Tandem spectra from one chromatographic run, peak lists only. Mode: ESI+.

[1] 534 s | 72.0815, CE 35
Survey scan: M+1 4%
<pre>
53.0393   1
55.0550   25
56.0502   1
57.0581   8
72.0815   100
</pre>

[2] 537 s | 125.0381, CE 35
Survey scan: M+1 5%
<pre>
60.9961   2
63.0072   2
82.0143   1
84.0120   8
84.0815   2
100.0248   12
101.0255   2
102.0224   100
118.0352   9
119.0361   2
120.0145   11
120.0328   63
123.0405   1
125.0381   10
</pre>

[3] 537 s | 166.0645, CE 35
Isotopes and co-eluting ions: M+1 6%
<pre>
82.0144   8
100.0248   82
102.0224   75
118.0352   61
120.0145   30
120.0327   68
121.0651   15
123.0407   8
125.0381   12
138.0248   15
141.0511   10
143.0302   100
143.0484   14
161.0408   38
</pre>

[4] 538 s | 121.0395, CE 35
<pre>
61.0115   100
62.0193   84
63.0271   14
75.0270   12
93.0454   4
103.0219   5
106.0086   2
</pre>

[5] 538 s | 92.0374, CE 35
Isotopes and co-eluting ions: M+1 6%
<pre>
52.0190   100
56.9952   12
58.9866   9
65.0267   29
66.0221   14
69.9454   8
75.9584   9
92.0374   15
</pre>

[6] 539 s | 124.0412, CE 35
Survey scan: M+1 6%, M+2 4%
<pre>
63.0073   8
64.0107   7
64.0151   6
65.0184   5
82.9289   6
83.0152   10
83.0178   2
100.0249   19
100.9393   2
101.0255   100
102.0224   2
118.0353   14
119.0359   64
124.0405   10
</pre>

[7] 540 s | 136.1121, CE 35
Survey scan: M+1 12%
<pre>
121.0888   2
136.1122   100
</pre>

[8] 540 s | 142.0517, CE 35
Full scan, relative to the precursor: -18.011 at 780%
<pre>
59.9284   26
70.0324   27
85.0550   25
96.0530   39
118.9675   37
122.0432   43
124.0474   26
125.1147   27
127.0387   24
136.9966   100
</pre>

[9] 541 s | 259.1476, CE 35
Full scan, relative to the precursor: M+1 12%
<pre>
86.0425   8
127.1188   7
160.1605   9
161.0962   10
163.0765   8
212.9766   100
213.0186   24
217.1590   11
225.7831   15
235.9536   9
235.9922   76
236.0037   10
</pre>

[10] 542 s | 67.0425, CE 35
<pre>
54.9856   86
55.3811   96
56.0436   87
62.3503   100
</pre>

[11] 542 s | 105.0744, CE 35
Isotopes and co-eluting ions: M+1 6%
<pre>
58.0659   34
59.0693   100
105.0743   37
</pre>

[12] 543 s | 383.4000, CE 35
<pre>
57.9133   30
99.0258   30
128.9537   52
193.1340   100
222.9721   34
301.9729   40
374.0010   32
</pre>

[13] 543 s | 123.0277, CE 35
<pre>
61.0114   2
62.0192   3
63.0072   26
64.0150   23
65.0229   4
77.0227   3
82.0144   25
100.0248   100
105.0174   1
118.0352   46
123.0278   91
</pre>

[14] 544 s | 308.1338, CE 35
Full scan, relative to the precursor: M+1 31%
<pre>
86.0945   16
87.0445   15
205.1393   15
214.9716   100
217.9041   88
217.9700   16
226.0246   15
237.9875   18
240.9483   23
244.0346   23
260.0289   31
262.0449   84
280.0553   19
300.0257   15
</pre>

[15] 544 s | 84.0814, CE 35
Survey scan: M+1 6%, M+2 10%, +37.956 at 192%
<pre>
55.0550   1
56.0503   12
67.0550   1
84.0814   100
</pre>

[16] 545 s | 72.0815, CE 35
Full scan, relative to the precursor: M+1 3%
<pre>
53.0394   1
55.0551   31
56.0504   1
57.0581   10
72.0815   100
</pre>

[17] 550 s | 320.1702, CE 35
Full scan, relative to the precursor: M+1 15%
<pre>
72.9555   26
73.0100   25
86.9768   27
182.8293   27
194.9399   30
250.0412   43
252.9293   77
272.0619   35
275.1742   43
290.0709   35
292.0880   100
297.0939   38
297.1265   58
315.1044   91
</pre>

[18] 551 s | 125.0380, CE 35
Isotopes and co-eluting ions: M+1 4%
<pre>
60.9962   1
64.0642   1
82.0144   1
84.0119   9
84.0815   1
100.0248   12
101.0256   1
102.0224   100
118.0352   11
119.0361   1
120.0145   12
120.0328   75
123.0408   1
125.0381   7
</pre>

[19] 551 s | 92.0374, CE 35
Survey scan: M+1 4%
<pre>
52.0190   100
54.0851   10
59.9359   8
65.0269   20
78.9681   8
92.0375   11
</pre>

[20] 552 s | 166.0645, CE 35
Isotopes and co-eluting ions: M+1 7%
<pre>
82.0144   11
84.0120   5
100.0248   77
102.0223   66
118.0352   58
120.0144   29
120.0327   55
121.0650   10
123.0405   6
125.0381   10
138.0248   13
141.0510   8
143.0302   100
161.0408   32
</pre>

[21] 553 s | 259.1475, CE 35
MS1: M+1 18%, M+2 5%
<pre>
66.9424   7
78.8845   7
92.0431   8
174.0491   8
191.9553   8
212.8919   14
212.9760   100
217.1590   20
218.8315   28
230.9025   22
231.1742   12
235.9926   82
253.9689   10
</pre>

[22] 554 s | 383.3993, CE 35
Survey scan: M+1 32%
<pre>
78.8910   33
78.9173   41
87.9148   36
87.9393   36
89.1097   35
122.1522   33
131.1144   34
174.8339   34
193.1338   100
221.1173   35
</pre>

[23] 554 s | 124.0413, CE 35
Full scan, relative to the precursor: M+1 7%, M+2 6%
<pre>
59.9994   2
65.0183   1
82.0144   2
82.9289   3
83.0153   12
83.0610   1
96.8566   1
100.0248   21
100.9391   2
101.0254   100
118.0352   13
119.0358   65
120.0327   2
124.0410   7
</pre>

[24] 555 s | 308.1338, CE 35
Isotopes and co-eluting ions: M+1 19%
<pre>
73.0793   10
87.0445   35
203.9487   10
214.9715   64
217.8965   26
217.9094   34
226.0236   11
232.9473   12
244.0344   18
260.0298   32
262.0447   100
280.0554   30
285.0284   18
285.0611   23
</pre>

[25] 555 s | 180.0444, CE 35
<pre>
116.9886   4
134.9989   86
153.0095   100
155.0138   1
158.0150   35
158.0663   1
176.0255   56
</pre>

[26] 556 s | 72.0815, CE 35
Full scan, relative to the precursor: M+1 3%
<pre>
53.0394   1
55.0550   33
56.0503   1
57.0581   10
72.0815   100
</pre>

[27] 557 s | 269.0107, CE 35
<pre>
62.0388   26
128.9537   63
134.9989   30
137.0458   72
144.9275   25
153.0090   62
158.0149   51
176.0255   100
181.0310   25
199.0412   48
230.9418   23
264.0774   25
</pre>

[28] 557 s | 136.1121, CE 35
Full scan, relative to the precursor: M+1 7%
<pre>
121.0888   2
136.1122   100
</pre>

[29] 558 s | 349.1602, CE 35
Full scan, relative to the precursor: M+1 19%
<pre>
59.0612   100
214.9360   13
214.9718   35
217.1978   46
237.9551   10
238.9514   9
253.9634   8
282.0161   19
300.0275   14
301.9991   10
309.9970   8
310.2262   8
324.0247   15
326.0405   63
</pre>

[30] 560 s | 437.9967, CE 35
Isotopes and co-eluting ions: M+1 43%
<pre>
66.9427   27
79.9280   29
162.1136   35
189.1565   30
258.8675   29
274.9601   100
351.3454   29
376.4437   32
412.8504   30
</pre>

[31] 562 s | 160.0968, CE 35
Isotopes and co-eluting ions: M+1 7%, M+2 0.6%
<pre>
88.0763   4
160.0969   100
</pre>

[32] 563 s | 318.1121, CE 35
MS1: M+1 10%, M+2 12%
<pre>
219.0171   8
230.0335   12
248.0441   41
254.0335   24
268.0491   8
270.0652   21
272.0436   11
272.0806   15
288.0754   19
290.0906   67
294.9245   10
295.0962   67
313.1068   100
318.1117   19
</pre>

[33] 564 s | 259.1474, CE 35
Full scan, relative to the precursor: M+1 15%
<pre>
79.9515   5
80.0845   5
116.9213   6
134.0784   5
161.0960   6
189.1275   9
194.9661   9
212.9764   100
217.1588   12
218.8374   28
230.9863   8
231.1752   11
235.9922   79
253.9686   9
</pre>

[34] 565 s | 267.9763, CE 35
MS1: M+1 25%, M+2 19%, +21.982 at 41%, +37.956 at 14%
<pre>
69.9600   39
75.9087   33
83.0832   32
89.0369   34
91.8848   35
113.1079   38
193.0228   100
226.9783   44
</pre>

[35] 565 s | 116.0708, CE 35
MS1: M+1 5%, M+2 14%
<pre>
70.0659   100
116.0709   35
</pre>

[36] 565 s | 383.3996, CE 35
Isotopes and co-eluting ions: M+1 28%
<pre>
84.0213   29
148.1772   33
193.1337   100
237.2036   44
272.9095   37
274.9555   33
276.9936   28
313.1758   39
378.6902   37
</pre>

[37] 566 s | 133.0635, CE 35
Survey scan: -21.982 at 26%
<pre>
72.0815   100
105.0195   15
109.9491   23
114.0371   19
</pre>

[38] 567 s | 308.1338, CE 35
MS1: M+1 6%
<pre>
87.0447   29
144.8485   8
214.9361   12
214.9713   100
215.9724   15
232.9469   12
237.9872   15
240.9487   11
260.0290   10
262.0454   27
285.1288   12
</pre>

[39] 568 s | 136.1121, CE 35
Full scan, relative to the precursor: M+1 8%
<pre>
121.0889   2
136.1122   100
</pre>

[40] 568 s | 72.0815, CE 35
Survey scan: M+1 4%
<pre>
55.0551   24
56.0502   1
57.0581   8
72.0815   100
</pre>

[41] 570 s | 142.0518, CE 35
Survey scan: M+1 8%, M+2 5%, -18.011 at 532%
<pre>
55.0432   14
70.0658   34
76.0439   14
96.0529   17
118.9677   17
136.9964   100
</pre>

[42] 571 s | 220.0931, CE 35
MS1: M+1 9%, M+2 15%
<pre>
70.0659   16
138.0403   6
156.0507   67
161.0962   100
172.0455   6
174.0610   11
178.9629   15
179.0667   8
195.0618   14
196.9736   36
197.0774   37
203.1073   9
213.0723   7
215.0879   34
</pre>

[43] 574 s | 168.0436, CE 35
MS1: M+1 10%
<pre>
84.0120   7
101.0257   7
102.0224   77
120.0328   62
121.9938   17
122.0122   25
125.0386   8
140.0042   20
140.0225   16
145.0096   58
145.0278   100
163.0201   55
163.0384   34
168.0438   12
</pre>

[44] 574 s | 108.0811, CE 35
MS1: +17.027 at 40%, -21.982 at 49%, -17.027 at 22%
<pre>
51.7107   1
54.2560   1
55.1879   1
55.3165   1
62.1126   1
62.1323   1
62.2991   1
70.8116   1
72.6326   1
75.7518   1
80.6800   1
90.5272   1
108.0812   100
</pre>

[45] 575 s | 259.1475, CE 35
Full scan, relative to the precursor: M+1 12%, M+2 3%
<pre>
57.9831   6
59.0573   6
78.9671   7
80.9028   6
171.1176   8
200.2393   7
212.9763   100
216.8283   47
216.8710   6
217.1590   25
231.1745   10
235.9536   11
235.9922   88
</pre>

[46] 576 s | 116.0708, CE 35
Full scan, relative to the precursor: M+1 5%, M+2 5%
<pre>
70.0659   100
116.0710   32
</pre>

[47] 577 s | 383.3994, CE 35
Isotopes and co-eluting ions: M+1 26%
<pre>
110.0982   54
122.9733   62
145.0867   53
148.8376   53
193.1340   100
193.8894   51
218.8648   46
256.7588   47
266.9584   83
311.1721   51
365.2479   54
375.4017   50
</pre>

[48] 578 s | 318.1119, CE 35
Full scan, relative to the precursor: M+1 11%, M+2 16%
<pre>
219.0168   10
230.0330   13
248.0440   41
254.0331   27
268.0495   8
270.0642   20
272.0438   12
272.0803   17
288.0753   17
290.0907   74
294.9243   10
295.0966   59
313.1068   100
318.1132   19
</pre>

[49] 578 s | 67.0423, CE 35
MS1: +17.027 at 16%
<pre>
57.3276   53
61.7834   53
62.5690   52
67.0424   100
</pre>

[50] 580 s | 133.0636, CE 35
<pre>
55.0550   25
59.9325   21
72.0816   100
72.0835   18
88.0218   20
</pre>

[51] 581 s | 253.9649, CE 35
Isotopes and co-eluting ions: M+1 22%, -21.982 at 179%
<pre>
64.0570   5
116.0673   6
128.9544   5
131.0087   5
212.9387   100
228.1089   6
230.9491   96
231.1005   10
248.9472   20
249.1118   7
253.9650   23
</pre>

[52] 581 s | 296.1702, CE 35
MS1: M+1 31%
<pre>
225.8820   6
232.1603   8
270.9291   8
272.9619   100
273.0996   18
273.9634   10
279.2185   7
284.0778   8
288.9391   11
290.9600   20
291.0426   8
</pre>

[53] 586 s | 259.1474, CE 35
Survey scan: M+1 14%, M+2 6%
<pre>
54.9873   6
81.1069   5
85.9854   5
128.1635   5
152.8964   5
161.9639   5
171.1174   7
201.1077   5
212.9764   100
217.1587   8
230.9868   7
231.1743   10
235.9574   6
235.9924   80
</pre>

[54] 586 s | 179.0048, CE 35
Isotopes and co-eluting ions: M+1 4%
<pre>
63.0549   11
113.8661   12
117.0549   27
119.9917   39
123.1366   11
145.1780   14
179.0049   100
</pre>

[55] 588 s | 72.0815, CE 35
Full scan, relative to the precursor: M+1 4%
<pre>
55.0551   24
56.0503   1
57.0581   9
72.0815   100
</pre>

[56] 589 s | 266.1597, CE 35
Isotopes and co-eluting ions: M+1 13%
<pre>
58.9821   11
191.0253   100
193.9901   20
216.9690   44
220.0219   18
220.0515   87
243.0361   27
243.0685   28
249.1966   21
</pre>

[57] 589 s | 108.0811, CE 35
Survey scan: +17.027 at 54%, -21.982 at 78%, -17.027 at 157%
<pre>
66.0703   1
70.0215   1
73.0667   1
80.0503   2
108.0812   100
</pre>

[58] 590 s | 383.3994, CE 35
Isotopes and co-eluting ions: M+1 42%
<pre>
82.0664   26
87.9638   29
187.2358   29
193.1341   54
199.1039   34
216.8174   84
216.8307   98
266.9572   61
290.9244   32
313.1784   34
356.0529   49
378.0358   100
378.4135   32
379.0370   31
</pre>

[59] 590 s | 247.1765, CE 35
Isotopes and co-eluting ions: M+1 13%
<pre>
52.9411   19
59.0612   100
110.9471   23
128.9539   65
136.0755   81
197.9745   95
219.0202   59
220.9534   75
223.9542   33
242.0366   58
</pre>

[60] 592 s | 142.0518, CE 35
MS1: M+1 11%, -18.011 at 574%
<pre>
100.9942   17
105.8964   15
118.9679   24
136.9966   100
137.0019   23
</pre>

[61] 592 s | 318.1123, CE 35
<pre>
219.0174   13
230.0332   15
248.0438   54
254.0330   23
268.0494   12
270.0648   19
272.0442   10
272.0800   19
286.0592   10
288.0750   20
290.0905   89
295.0966   84
313.1065   100
318.1125   18
</pre>

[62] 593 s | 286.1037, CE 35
<pre>
136.0758   100
192.9899   3
218.9546   2
222.0612   11
223.0751   2
240.0716   29
240.1024   5
241.1555   2
245.0777   5
258.0823   53
263.0556   5
263.0879   29
281.0982   29
286.1043   4
</pre>

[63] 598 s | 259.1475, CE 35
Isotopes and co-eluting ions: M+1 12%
<pre>
78.9102   5
110.9066   5
161.0957   6
206.1660   8
212.9518   9
212.9763   100
213.1636   9
217.1591   7
221.0556   9
221.0680   13
231.1745   8
235.9351   6
235.9924   72
243.7839   5
</pre>

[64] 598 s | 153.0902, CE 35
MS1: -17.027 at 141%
<pre>
51.0497   52
59.0737   70
60.0771   100
75.8811   50
93.0704   58
125.8925   58
153.0911   97
</pre>

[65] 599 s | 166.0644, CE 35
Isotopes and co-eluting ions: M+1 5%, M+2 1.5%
<pre>
82.0144   10
100.0248   79
102.0224   70
118.0352   55
120.0145   31
120.0327   61
121.0649   6
123.0401   5
124.0477   6
125.0382   9
138.0249   13
141.0510   6
143.0302   100
161.0408   34
</pre>

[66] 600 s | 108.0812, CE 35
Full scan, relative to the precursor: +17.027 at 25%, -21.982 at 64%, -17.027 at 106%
<pre>
50.0383   1
57.9290   1
108.0813   100
</pre>

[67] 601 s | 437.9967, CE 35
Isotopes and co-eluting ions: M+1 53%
<pre>
138.1204   29
149.9854   27
180.0462   25
226.9949   40
258.3140   31
261.1370   33
274.9604   100
301.3677   31
</pre>

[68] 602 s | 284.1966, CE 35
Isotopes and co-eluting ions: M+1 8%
<pre>
94.9856   27
117.9874   26
128.9536   37
151.0800   26
173.9607   29
235.9962   32
239.1387   100
243.0719   33
245.1902   27
255.9752   32
260.9561   29
262.0539   36
274.7476   39
279.0431   36
</pre>

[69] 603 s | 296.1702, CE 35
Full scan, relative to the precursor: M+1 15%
<pre>
154.8641   7
202.1747   6
226.9797   7
246.9250   7
249.9484   9
267.9584   18
272.9619   100
272.9995   7
273.9629   17
288.9399   15
290.9410   7
290.9598   28
</pre>

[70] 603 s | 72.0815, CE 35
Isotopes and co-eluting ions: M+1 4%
<pre>
53.0394   1
55.0550   25
56.0503   1
57.0581   7
72.0815   100
</pre>

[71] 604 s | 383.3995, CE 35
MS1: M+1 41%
<pre>
72.9337   34
103.0366   35
131.8737   34
193.1336   100
215.7702   38
225.7992   57
226.7375   37
266.9580   92
274.3388   35
290.9240   66
313.1756   53
316.9301   35
361.3201   36
378.0339   42
</pre>

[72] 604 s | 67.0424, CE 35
<pre>
54.5720   46
54.6019   46
55.7609   46
57.2355   52
64.3752   57
64.6529   54
67.0425   100
</pre>

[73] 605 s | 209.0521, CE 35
<pre>
52.0126   15
57.0708   20
67.0807   16
75.9092   17
94.9211   16
95.1037   16
104.9283   15
113.0807   17
128.1114   18
139.1758   17
145.0095   100
163.0202   85
163.0268   20
204.0892   23
</pre>

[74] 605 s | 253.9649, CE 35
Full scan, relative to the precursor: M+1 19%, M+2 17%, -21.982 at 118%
<pre>
104.9890   4
126.0620   4
212.9382   100
213.8091   5
230.9487   100
231.1008   7
236.9515   5
248.9466   28
253.9650   16
</pre>

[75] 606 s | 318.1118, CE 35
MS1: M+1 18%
<pre>
219.0178   7
230.0331   8
248.0436   36
254.0335   24
268.0492   12
270.0646   14
272.0442   15
272.0804   11
288.0752   13
290.0907   62
294.9239   8
295.0959   59
313.1067   100
318.1128   15
</pre>

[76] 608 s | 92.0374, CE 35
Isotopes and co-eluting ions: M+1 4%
<pre>
52.0190   100
65.0268   25
73.0278   7
75.9639   8
80.0780   8
92.0377   9
</pre>

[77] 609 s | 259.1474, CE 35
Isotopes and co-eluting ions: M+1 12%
<pre>
83.0913   7
139.1117   5
153.1689   4
167.8493   5
194.9504   4
194.9659   6
199.1477   5
209.9682   8
211.9669   5
212.9765   100
217.1589   13
235.9924   90
</pre>

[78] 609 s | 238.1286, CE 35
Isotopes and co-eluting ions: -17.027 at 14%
<pre>
135.0078   2
192.9896   4
196.9608   7
211.0004   4
214.9715   100
215.9728   2
216.0061   1
216.9755   1
217.9035   3
233.0193   1
234.0162   1
</pre>

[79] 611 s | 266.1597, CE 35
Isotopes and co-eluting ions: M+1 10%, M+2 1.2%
<pre>
55.9928   42
85.0289   56
87.0446   75
172.7849   57
191.0249   86
216.9695   100
227.0824   57
</pre>

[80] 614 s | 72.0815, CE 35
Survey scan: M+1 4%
<pre>
55.0551   21
56.0503   1
57.0581   7
72.0815   100
</pre>

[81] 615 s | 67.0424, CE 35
<pre>
64.0942   50
64.4717   60
67.0424   100
</pre>

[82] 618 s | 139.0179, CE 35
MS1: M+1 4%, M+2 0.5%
<pre>
55.0627   9
56.9656   100
64.0677   10
65.9712   9
73.9198   9
79.9604   9
97.9918   14
109.8462   9
111.0919   17
113.0200   11
113.8827   10
117.0515   10
121.0399   10
</pre>

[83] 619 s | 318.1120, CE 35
<pre>
217.1461   14
217.1589   8
230.0336   11
248.0437   44
254.0336   23
268.0488   8
270.0652   20
272.0442   14
272.0804   13
288.0753   13
290.0906   86
295.0959   74
313.1065   100
318.1109   16
</pre>

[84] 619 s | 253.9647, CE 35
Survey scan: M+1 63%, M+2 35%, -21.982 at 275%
<pre>
81.9580   5
120.0796   5
129.0236   4
190.9562   5
212.9384   92
220.2164   14
230.9489   100
237.1721   5
248.9474   22
253.9646   18
</pre>

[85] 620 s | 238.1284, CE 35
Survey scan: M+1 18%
<pre>
116.9976   3
135.0079   10
153.0182   2
192.9894   4
196.9609   7
211.0002   6
214.9715   100
215.0095   2
215.9725   3
216.0058   2
216.9760   2
217.9047   4
233.0196   3
234.0167   2
</pre>

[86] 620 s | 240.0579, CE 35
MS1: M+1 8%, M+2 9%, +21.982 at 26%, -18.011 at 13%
<pre>
142.0463   8
160.0568   7
162.0361   12
172.9585   12
192.9897   13
193.9905   76
194.1371   9
211.0003   12
212.0010   78
216.9691   100
217.0065   37
217.0419   18
235.0170   34
240.0580   10
</pre>

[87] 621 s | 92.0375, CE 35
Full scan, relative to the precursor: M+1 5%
<pre>
52.0190   100
65.0268   20
68.8885   7
84.9419   7
92.0378   13
</pre>

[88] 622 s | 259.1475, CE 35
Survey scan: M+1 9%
<pre>
68.9414   4
79.0150   5
125.1414   5
149.0974   4
160.0574   4
161.0960   7
179.9139   4
204.8698   5
209.9675   7
212.9762   100
217.1589   11
226.9638   5
230.9866   6
235.9923   75
</pre>

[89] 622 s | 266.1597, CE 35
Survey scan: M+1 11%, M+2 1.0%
<pre>
56.9105   42
62.9491   39
69.0574   43
83.8938   44
93.9647   41
96.0500   41
181.8829   51
191.0255   100
200.1073   42
203.2569   45
220.0519   93
</pre>

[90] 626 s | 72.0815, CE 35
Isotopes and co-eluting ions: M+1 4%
<pre>
53.0394   1
55.0550   23
57.0581   9
72.0815   100
</pre>

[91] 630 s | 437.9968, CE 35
<pre>
83.0941   19
100.9550   20
114.9896   19
131.1346   21
142.1082   17
188.8729   23
220.7616   73
274.9600   100
393.2641   19
</pre>

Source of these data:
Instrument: Q Exactive
Run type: standard
Method: HILIC positive mode DDA
Material: standard mix of compounds in water
Sample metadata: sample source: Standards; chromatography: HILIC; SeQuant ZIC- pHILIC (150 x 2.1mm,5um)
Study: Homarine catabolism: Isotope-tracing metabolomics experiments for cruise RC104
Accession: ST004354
